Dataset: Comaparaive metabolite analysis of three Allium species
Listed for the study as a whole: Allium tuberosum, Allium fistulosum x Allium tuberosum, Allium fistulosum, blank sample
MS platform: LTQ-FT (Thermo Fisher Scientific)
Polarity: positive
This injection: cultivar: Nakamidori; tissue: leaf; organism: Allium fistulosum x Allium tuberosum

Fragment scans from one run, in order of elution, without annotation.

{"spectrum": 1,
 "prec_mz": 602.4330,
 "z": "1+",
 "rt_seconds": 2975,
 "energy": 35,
 "peak_list": {"207.1985": 53, "209.1962": 49, "221.0972": 307, "222.1481": 42, "286.2560": 37, "287.2794": 76, "301.2899": 71, "367.4115": 44, "375.3951": 42, "393.2025": 176, "394.1594": 43, "421.3661": 61, "425.2950": 50, "491.3701": 224, "492.4497": 56, "509.3098": 339, "510.4179": 90, "527.2813": 36, "565.3983": 140, "566.5081": 40, "583.3571": 999, "584.4669": 352}}

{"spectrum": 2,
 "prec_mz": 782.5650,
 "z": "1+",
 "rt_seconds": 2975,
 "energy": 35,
 "peak_list": {"224.8881": 340, "283.1483": 579, "425.3226": 352, "440.1357": 276, "444.2263": 462, "494.3920": 274, "498.4274": 247, "500.3900": 453, "501.4254": 671, "503.3423": 999, "504.4793": 211, "515.7140": 181, "520.0198": 486, "571.1395": 400, "583.3164": 487, "598.2907": 190, "599.5854": 207, "641.4498": 473, "658.5827": 345, "708.1403": 966, "739.1686": 204, "746.6467": 214}}

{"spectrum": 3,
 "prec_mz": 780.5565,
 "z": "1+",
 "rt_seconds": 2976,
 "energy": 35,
 "peak_list": {"326.0787": 62, "429.8812": 192, "500.5366": 999, "502.3593": 478, "503.9808": 183, "504.9480": 237, "507.2017": 187, "520.3527": 488, "540.6121": 127, "597.7011": 185, "727.0513": 239, "728.8829": 55, "734.3087": 39, "754.7037": 109}}

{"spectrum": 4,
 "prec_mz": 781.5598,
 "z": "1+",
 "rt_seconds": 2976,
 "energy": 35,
 "peak_list": {"343.3716": 223, "375.4028": 164, "485.3386": 66, "500.3241": 999, "501.3857": 546, "502.4254": 657, "503.4047": 238, "506.9036": 321, "518.3625": 775, "519.4175": 546, "520.4486": 797, "521.4506": 278, "597.4951": 200, "637.6125": 140, "639.3740": 123, "722.5735": 72, "749.7123": 674, "763.4319": 244}}

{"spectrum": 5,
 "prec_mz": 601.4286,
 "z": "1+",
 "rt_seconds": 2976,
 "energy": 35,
 "peak_list": {"203.2025": 48, "209.2368": 62, "221.2379": 310, "223.2479": 39, "235.1092": 38, "247.0558": 55, "286.1703": 35, "287.1368": 46, "299.3157": 36, "301.3447": 77, "375.3515": 55, "377.2018": 38, "393.4068": 149, "421.2299": 43, "425.4680": 52, "491.3221": 314, "508.4822": 33, "509.4338": 353, "564.7440": 37, "565.4037": 108, "582.4570": 88, "583.3188": 999}}

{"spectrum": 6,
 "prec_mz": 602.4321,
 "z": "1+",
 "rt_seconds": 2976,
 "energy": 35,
 "peak_list": {"203.2132": 47, "207.2632": 47, "221.1467": 317, "222.1589": 58, "247.2084": 46, "286.3282": 41, "287.3413": 70, "301.2293": 101, "367.3474": 51, "375.1031": 65, "377.3589": 42, "393.1884": 170, "394.3330": 56, "421.2539": 66, "491.3041": 219, "492.3629": 90, "509.2573": 367, "510.3384": 108, "565.4017": 131, "566.4929": 61, "583.3807": 999, "584.3937": 419}}

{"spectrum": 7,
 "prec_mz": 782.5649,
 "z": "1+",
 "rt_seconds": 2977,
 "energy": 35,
 "peak_list": {"305.1271": 228, "324.8835": 346, "332.2131": 366, "379.3879": 685, "478.4175": 773, "488.3455": 199, "500.2829": 259, "501.3912": 503, "502.4391": 999, "503.5371": 810, "505.6716": 149, "519.4906": 397, "559.9154": 232, "561.9010": 306, "609.3510": 397, "642.0132": 343, "708.2101": 445, "736.2337": 134, "737.3698": 407, "741.6706": 179, "745.9506": 484, "764.6043": 506}}

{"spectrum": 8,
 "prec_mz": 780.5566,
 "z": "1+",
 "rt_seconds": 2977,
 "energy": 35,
 "peak_list": {"264.2893": 34, "432.7093": 52, "440.1871": 156, "443.3601": 182, "500.3234": 242, "502.2712": 999, "503.8677": 142, "505.0303": 134, "507.0822": 172, "509.2652": 149, "518.5002": 512, "520.2563": 260, "524.2337": 99, "761.7228": 238}}

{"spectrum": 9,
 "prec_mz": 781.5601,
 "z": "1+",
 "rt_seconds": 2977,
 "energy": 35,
 "peak_list": {"441.5075": 94, "498.4997": 115, "500.4456": 915, "501.2378": 265, "502.4504": 999, "503.5272": 256, "509.2657": 107, "513.2155": 55, "518.2521": 609, "519.2652": 197, "520.2474": 749, "521.2648": 365, "543.2139": 52, "597.5599": 250, "598.3397": 108, "721.6334": 122, "739.5706": 180, "762.6269": 67}}

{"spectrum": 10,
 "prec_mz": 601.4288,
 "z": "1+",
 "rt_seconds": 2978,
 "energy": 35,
 "peak_list": {"207.2318": 73, "209.2072": 66, "221.1337": 335, "233.1531": 37, "235.1414": 40, "287.2889": 114, "300.2993": 48, "301.2750": 123, "357.2590": 43, "367.3549": 69, "375.4274": 82, "377.1113": 53, "393.3680": 143, "425.3350": 43, "491.3954": 319, "508.4066": 50, "509.4555": 457, "527.4148": 55, "547.4140": 49, "565.3626": 152, "582.6348": 150, "583.4283": 999}}

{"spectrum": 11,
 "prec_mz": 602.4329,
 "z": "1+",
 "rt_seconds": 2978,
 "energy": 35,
 "peak_list": {"181.1963": 37, "203.1794": 49, "207.1359": 61, "209.1974": 63, "221.1704": 272, "222.1765": 52, "287.2852": 53, "301.2814": 108, "375.1459": 52, "377.2849": 44, "393.2639": 130, "421.3408": 51, "425.2396": 46, "491.3906": 219, "492.3484": 61, "509.2834": 319, "510.4240": 87, "527.4973": 38, "565.3427": 79, "566.4603": 41, "583.3676": 999, "584.4651": 353}}

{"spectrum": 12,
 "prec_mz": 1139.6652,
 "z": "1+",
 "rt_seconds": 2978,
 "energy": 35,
 "peak_list": {"1010.6530": 37, "1081.6510": 999, "1082.6715": 82, "1121.6049": 383, "1122.7725": 51}}
